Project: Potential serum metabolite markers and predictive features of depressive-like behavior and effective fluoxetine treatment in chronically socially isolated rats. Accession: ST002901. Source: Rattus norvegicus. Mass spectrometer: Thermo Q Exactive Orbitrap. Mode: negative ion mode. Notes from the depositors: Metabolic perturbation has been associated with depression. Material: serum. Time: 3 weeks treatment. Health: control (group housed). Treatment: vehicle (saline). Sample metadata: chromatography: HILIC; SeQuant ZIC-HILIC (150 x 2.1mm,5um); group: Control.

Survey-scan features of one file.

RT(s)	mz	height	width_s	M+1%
792	387.1145	2.9e4	17	-
792	92.9286	2.2e4	63	-
792	360.9740	2.0e4	57	-
792	307.0644	1.4e4	40	-
792	180.8796	1.3e4	106	-
792	108.0466	1.2e4	80	-
792	428.9612	1.2e4	53	-
792	118.0173	8.9e3	66	-
795	174.0028	3.6e5	50	-
795	146.9397	2.3e5	83	-
795	71.0139	1.5e5	30	-
795	73.9708	1.2e5	208	-
795	89.0472	7.8e4	36	-
795	242.0520	3.8e4	63	-
795	645.8035	3.6e4	13	59
795	228.0631	3.5e4	13	-
795	292.9866	3.2e4	43	-
795	316.9476	2.8e4	57	-
795	262.9894	2.8e4	80	-
795	336.1412	2.7e4	20	-
795	312.1299	2.6e4	37	-
795	112.9837	2.5e4	43	-
795	309.1302	2.3e4	13	-
795	362.8751	2.0e4	30	-
795	148.9810	2.0e4	57	-
795	217.0301	1.8e4	83	-
795	337.0127	1.2e4	40	-
795	238.9321	9.9e3	40	-
795	350.9455	9.2e3	33	-
795	124.0164	8.9e3	73	-
799	215.0334	7.1e4	60	-
799	314.0187	4.9e4	20	-
799	205.0835	2.1e4	17	-
799	129.0319	1.3e4	191	-
799	142.9828	1.2e4	50	-
799	128.8794	9.8e3	50	-
799	157.0376	8.4e3	53	-
802	275.0317	1.6e5	13	-
802	246.1095	3.9e4	13	-
802	259.0127	2.6e4	13	-
802	296.0081	1.1e4	20	-
805	696.3266	2.0e5	17	70
805	239.0345	1.0e5	13	-
805	286.1771	2.7e4	20	-
805	300.1200	2.1e4	13	-
805	128.0730	1.0e4	40	-
809	260.0886	4.9e4	10	-
809	666.3217	4.4e4	17	68
809	147.0423	3.6e4	13	-
809	564.3311	1.0e4	57	-
809	139.0161	8.4e3	89	-
809	132.8718	8.4e3	17	-
812	580.2786	3.2e5	23	65
812	126.9371	2.8e5	23	4
812	648.1997	7.1e4	20	-
812	188.9871	5.2e4	17	-
812	326.9031	1.9e4	27	-
812	591.2692	1.6e4	23	91
812	197.9638	1.4e4	27	-
812	197.0228	1.3e4	53	-
812	245.0528	1.2e4	50	-
812	164.8370	1.1e4	33	-
812	77.0155	1.0e4	50	-
812	164.8919	1.0e4	43	-
812	268.9427	1.0e4	13	-
812	207.9190	9.6e3	20	-
812	308.9960	8.6e3	47	-
812	132.0678	8.5e3	47	-
815	641.7941	6.2e4	13	-
815	119.9483	3.8e4	50	-
815	70.0913	2.1e4	13	-
815	89.0413	1.9e4	79	-
815	126.8823	1.6e4	43	-
815	394.8905	1.4e4	23	-
815	652.7845	1.3e4	13	-
815	219.0626	1.0e4	20	-
819	61.9883	4.1e5	47	-
819	307.1145	5.5e4	14	-
819	224.9998	3.9e4	50	-
819	786.3524	3.4e4	13	-
819	178.9212	2.8e4	33	-
819	724.8374	2.5e4	13	-
819	115.0221	1.5e4	73	-
819	175.0062	1.4e4	43	-
819	306.9992	1.2e4	20	-
819	217.0833	1.2e4	60	-
819	80.9173	9.7e3	37	-
819	272.1617	9.5e3	13	-
819	187.1347	8.4e3	17	-
822	775.3621	5.4e5	13	88
822	129.0570	3.9e5	27	-
822	126.9372	3.1e5	13	-
822	146.9671	2.2e5	50	-
822	86.0002	2.0e5	24	-
822	83.0255	7.3e4	116	-
822	110.9866	5.4e4	43	-
822	160.8979	2.0e4	53	-
822	78.9592	2.0e4	27	-
822	94.9258	1.5e4	50	-
822	187.0087	1.4e4	73	-
